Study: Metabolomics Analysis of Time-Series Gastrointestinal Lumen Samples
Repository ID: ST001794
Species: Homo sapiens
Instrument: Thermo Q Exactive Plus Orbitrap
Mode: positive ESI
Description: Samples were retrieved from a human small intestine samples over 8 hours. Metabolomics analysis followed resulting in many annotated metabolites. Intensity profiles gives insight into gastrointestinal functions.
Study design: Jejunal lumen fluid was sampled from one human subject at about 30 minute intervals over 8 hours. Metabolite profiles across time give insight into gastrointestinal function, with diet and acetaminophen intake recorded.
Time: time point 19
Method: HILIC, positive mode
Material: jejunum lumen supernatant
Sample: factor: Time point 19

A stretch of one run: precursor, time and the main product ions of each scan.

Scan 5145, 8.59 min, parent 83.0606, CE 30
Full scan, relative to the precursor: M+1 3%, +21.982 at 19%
BEGIN PEAKS
> 56.0499 2,
> 83.0606 100
END PEAKS

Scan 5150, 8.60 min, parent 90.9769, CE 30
BEGIN PEAKS
> 62.2390 100,
> 67.9358 85,
> 81.9497 87
END PEAKS

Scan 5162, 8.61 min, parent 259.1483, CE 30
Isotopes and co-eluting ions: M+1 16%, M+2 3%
BEGIN PEAKS
> 108.0114 72,
> 119.0028 69,
> 188.0371 67,
> 201.9550 100
END PEAKS

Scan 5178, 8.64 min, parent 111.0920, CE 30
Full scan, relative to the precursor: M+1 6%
BEGIN PEAKS
> 70.0653 22,
> 111.0919 100
END PEAKS

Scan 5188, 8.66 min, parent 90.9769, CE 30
BEGIN PEAKS
> 51.0836 87,
> 51.4876 85,
> 53.7849 87,
> 53.8757 85,
> 54.7747 100,
> 66.3869 88,
> 86.5507 83
END PEAKS

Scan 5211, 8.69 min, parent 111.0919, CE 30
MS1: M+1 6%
BEGIN PEAKS
> 70.0654 21,
> 111.0920 100
END PEAKS

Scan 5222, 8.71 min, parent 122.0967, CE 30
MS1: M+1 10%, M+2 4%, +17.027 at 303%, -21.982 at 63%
BEGIN PEAKS
> 79.0546 1,
> 122.0967 100
END PEAKS

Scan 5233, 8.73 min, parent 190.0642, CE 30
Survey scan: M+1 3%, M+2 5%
BEGIN PEAKS
> 141.1845 47,
> 164.0531 100
END PEAKS

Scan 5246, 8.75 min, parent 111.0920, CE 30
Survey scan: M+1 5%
BEGIN PEAKS
> 70.0654 21,
> 111.0920 100
END PEAKS

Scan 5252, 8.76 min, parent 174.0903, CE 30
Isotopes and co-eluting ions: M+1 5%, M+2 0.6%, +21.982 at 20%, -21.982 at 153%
BEGIN PEAKS
> 129.0681 4,
> 156.0797 100,
> 157.0638 46,
> 174.0901 21
END PEAKS

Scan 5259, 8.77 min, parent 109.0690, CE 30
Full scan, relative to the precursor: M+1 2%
BEGIN PEAKS
> 63.0635 100,
> 91.0584 16,
> 109.0692 5
END PEAKS

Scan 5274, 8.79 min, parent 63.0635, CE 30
BEGIN PEAKS
> 63.0636 100
END PEAKS

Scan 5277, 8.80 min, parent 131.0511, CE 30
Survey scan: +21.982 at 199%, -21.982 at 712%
BEGIN PEAKS
> 54.7516 89,
> 73.5550 84,
> 125.8101 100
END PEAKS

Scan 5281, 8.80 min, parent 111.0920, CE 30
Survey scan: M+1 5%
BEGIN PEAKS
> 70.0653 21,
> 111.0919 100
END PEAKS

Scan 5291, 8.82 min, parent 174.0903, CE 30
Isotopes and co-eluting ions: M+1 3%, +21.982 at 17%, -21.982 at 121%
BEGIN PEAKS
> 156.0797 100,
> 157.0637 43,
> 174.0905 20
END PEAKS

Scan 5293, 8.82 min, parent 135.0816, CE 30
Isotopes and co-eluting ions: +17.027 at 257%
BEGIN PEAKS
> 63.0341 5,
> 88.0698 14,
> 89.0760 100,
> 107.0865 5,
> 135.0813 38
END PEAKS

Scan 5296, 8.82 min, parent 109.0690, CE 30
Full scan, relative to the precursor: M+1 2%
BEGIN PEAKS
> 63.0636 100,
> 91.0584 14,
> 109.0687 3
END PEAKS

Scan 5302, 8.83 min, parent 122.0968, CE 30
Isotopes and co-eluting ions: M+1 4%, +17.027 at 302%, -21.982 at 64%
BEGIN PEAKS
> 79.0543 1,
> 122.0967 100
END PEAKS

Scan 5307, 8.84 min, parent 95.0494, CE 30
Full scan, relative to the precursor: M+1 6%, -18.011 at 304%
BEGIN PEAKS
> 71.0938 4,
> 95.0494 100
END PEAKS

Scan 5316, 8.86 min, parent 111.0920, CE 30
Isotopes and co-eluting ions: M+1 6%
BEGIN PEAKS
> 70.0654 22,
> 111.0920 100
END PEAKS

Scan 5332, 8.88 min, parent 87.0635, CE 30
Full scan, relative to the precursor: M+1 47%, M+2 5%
BEGIN PEAKS
> 59.0687 51,
> 70.0654 6,
> 87.0635 100
END PEAKS

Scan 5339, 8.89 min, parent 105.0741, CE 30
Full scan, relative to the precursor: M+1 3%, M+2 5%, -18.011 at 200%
BEGIN PEAKS
> 59.0687 30,
> 86.0570 8,
> 87.0635 100
END PEAKS

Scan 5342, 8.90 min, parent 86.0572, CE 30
BEGIN PEAKS
> 58.0624 61,
> 86.0568 100
END PEAKS

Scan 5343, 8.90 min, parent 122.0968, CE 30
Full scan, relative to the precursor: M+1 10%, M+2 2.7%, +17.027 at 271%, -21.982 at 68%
BEGIN PEAKS
> 79.0543 1,
> 122.0968 100
END PEAKS

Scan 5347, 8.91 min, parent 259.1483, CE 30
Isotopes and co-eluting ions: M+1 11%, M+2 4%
BEGIN PEAKS
> 50.0366 89,
> 62.0707 74,
> 156.9902 100,
> 228.8396 94
END PEAKS

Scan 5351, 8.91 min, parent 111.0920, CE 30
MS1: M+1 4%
BEGIN PEAKS
> 70.0653 21,
> 111.0919 100
END PEAKS

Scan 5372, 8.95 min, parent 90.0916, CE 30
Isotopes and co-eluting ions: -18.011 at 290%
BEGIN PEAKS
> 90.0374 100
END PEAKS

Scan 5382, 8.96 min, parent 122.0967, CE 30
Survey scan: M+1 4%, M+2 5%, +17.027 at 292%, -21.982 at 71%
BEGIN PEAKS
> 79.0545 1,
> 122.0968 100
END PEAKS

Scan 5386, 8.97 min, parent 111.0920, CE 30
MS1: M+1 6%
BEGIN PEAKS
> 70.0654 22,
> 111.0920 100
END PEAKS

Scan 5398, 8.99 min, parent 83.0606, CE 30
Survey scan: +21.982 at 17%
BEGIN PEAKS
> 56.0498 1,
> 83.0606 100
END PEAKS

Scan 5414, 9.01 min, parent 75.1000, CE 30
BEGIN PEAKS
> 75.0999 100
END PEAKS

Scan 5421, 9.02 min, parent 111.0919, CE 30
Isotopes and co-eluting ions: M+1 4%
BEGIN PEAKS
> 70.0654 21,
> 111.0920 100
END PEAKS

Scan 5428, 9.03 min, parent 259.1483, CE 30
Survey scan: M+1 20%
BEGIN PEAKS
> 61.1962 100,
> 67.5740 78,
> 85.2167 92,
> 94.9222 86,
> 99.6695 99,
> 107.8604 95,
> 112.8225 90,
> 155.3743 88
END PEAKS

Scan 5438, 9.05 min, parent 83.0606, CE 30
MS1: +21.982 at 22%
BEGIN PEAKS
> 56.0500 1,
> 83.0606 100
END PEAKS

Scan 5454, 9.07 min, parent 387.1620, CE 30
BEGIN PEAKS
> 54.2415 86,
> 77.8815 100,
> 81.9641 88,
> 89.3662 79,
> 135.0778 84,
> 319.4431 90
END PEAKS

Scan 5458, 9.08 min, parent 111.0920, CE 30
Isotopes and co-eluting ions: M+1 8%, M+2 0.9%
BEGIN PEAKS
> 70.0654 22,
> 111.0920 100
END PEAKS

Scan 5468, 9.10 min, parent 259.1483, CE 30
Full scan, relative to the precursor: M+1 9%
BEGIN PEAKS
> 58.8726 52,
> 59.5790 46,
> 68.1854 49,
> 69.4487 46,
> 142.4545 60,
> 198.0699 45,
> 201.0011 100
END PEAKS

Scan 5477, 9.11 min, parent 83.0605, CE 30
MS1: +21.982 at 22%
BEGIN PEAKS
> 56.0499 2,
> 83.0606 100
END PEAKS

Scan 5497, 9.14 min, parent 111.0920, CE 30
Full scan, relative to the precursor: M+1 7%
BEGIN PEAKS
> 70.0653 23,
> 111.0919 100
END PEAKS

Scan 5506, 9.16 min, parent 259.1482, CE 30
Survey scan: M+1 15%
BEGIN PEAKS
> 51.1965 69,
> 54.9952 53,
> 60.2090 71,
> 77.5397 57,
> 80.8583 58,
> 117.8211 55,
> 136.5142 56,
> 140.0438 66,
> 165.7679 76,
> 201.0091 100,
> 211.7453 60,
> 223.5875 67
END PEAKS

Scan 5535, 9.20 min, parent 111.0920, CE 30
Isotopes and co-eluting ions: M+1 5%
BEGIN PEAKS
> 70.0654 23,
> 111.0920 100
END PEAKS

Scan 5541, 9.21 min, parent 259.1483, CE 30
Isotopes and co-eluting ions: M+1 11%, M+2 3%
BEGIN PEAKS
> 57.1442 67,
> 57.3456 57,
> 62.2989 69,
> 96.8132 55,
> 115.0199 64,
> 146.6780 67,
> 164.7991 75,
> 201.0007 100
END PEAKS

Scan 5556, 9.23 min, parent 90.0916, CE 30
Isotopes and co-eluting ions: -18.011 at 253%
BEGIN PEAKS
> 72.0808 100
END PEAKS

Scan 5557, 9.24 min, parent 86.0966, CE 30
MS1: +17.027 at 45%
BEGIN PEAKS
> 69.0701 7,
> 86.0966 100
END PEAKS

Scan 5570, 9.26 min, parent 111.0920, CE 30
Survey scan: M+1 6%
BEGIN PEAKS
> 70.0654 22,
> 111.0920 100
END PEAKS

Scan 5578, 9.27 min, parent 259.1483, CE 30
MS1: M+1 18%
BEGIN PEAKS
> 55.0134 58,
> 57.9923 52,
> 63.1745 64,
> 200.9957 100
END PEAKS

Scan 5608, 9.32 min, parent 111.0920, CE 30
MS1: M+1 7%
BEGIN PEAKS
> 70.0654 22,
> 111.0920 100
END PEAKS

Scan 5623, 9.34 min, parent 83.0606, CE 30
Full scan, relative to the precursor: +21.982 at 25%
BEGIN PEAKS
> 56.0498 2,
> 83.0606 100
END PEAKS

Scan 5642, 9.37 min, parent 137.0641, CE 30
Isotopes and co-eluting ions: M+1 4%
BEGIN PEAKS
> 75.0302 96,
> 76.0363 24,
> 91.0585 100,
> 119.0534 15,
> 137.0639 4
END PEAKS

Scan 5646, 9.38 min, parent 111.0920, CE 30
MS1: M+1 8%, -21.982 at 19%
BEGIN PEAKS
> 70.0654 22,
> 111.0920 100
END PEAKS

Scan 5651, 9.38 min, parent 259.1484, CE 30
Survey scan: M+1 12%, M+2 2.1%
BEGIN PEAKS
> 84.0445 64,
> 181.8207 48,
> 230.9768 100,
> 234.0280 51
END PEAKS

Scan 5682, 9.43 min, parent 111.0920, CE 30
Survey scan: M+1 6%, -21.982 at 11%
BEGIN PEAKS
> 70.0654 22,
> 111.0920 100
END PEAKS

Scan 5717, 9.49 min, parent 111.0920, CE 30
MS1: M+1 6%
BEGIN PEAKS
> 70.0654 21,
> 111.0920 100
END PEAKS

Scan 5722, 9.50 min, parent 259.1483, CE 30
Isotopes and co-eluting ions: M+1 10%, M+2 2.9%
BEGIN PEAKS
> 55.3701 56,
> 64.9817 66,
> 78.4355 57,
> 84.0446 70,
> 101.4787 75,
> 230.9768 100
END PEAKS

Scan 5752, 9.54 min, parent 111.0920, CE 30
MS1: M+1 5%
BEGIN PEAKS
> 70.0654 22,
> 111.0920 100
END PEAKS

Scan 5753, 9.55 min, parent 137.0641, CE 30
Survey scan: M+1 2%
BEGIN PEAKS
> 75.0302 99,
> 76.0364 23,
> 91.0584 100,
> 119.0535 9
END PEAKS

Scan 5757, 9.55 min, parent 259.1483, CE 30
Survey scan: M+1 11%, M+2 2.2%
BEGIN PEAKS
> 58.5946 95,
> 60.8488 86,
> 71.4938 83,
> 74.7442 87,
> 87.7625 79,
> 88.4346 74,
> 174.4643 91,
> 230.9750 100,
> 239.0274 98,
> 246.4581 88,
> 254.0856 83
END PEAKS

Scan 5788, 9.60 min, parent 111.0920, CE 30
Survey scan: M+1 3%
BEGIN PEAKS
> 70.0654 22,
> 111.0920 100
END PEAKS

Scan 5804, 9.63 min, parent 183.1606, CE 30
BEGIN PEAKS
> 60.0560 100,
> 61.0532 17,
> 61.0594 16,
> 61.0624 7,
> 76.1033 6,
> 77.1093 50,
> 78.1126 69,
> 113.9643 9,
> 120.1348 7,
> 123.1149 32,
> 124.1186 77,
> 131.9746 11,
> 137.1420 8,
> 138.1460 28,
> 155.9761 7,
> 159.9700 7,
> 165.1568 3,
> 166.1406 37
END PEAKS

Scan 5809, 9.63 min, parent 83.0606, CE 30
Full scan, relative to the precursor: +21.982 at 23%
BEGIN PEAKS
> 56.0499 2,
> 83.0606 100
END PEAKS
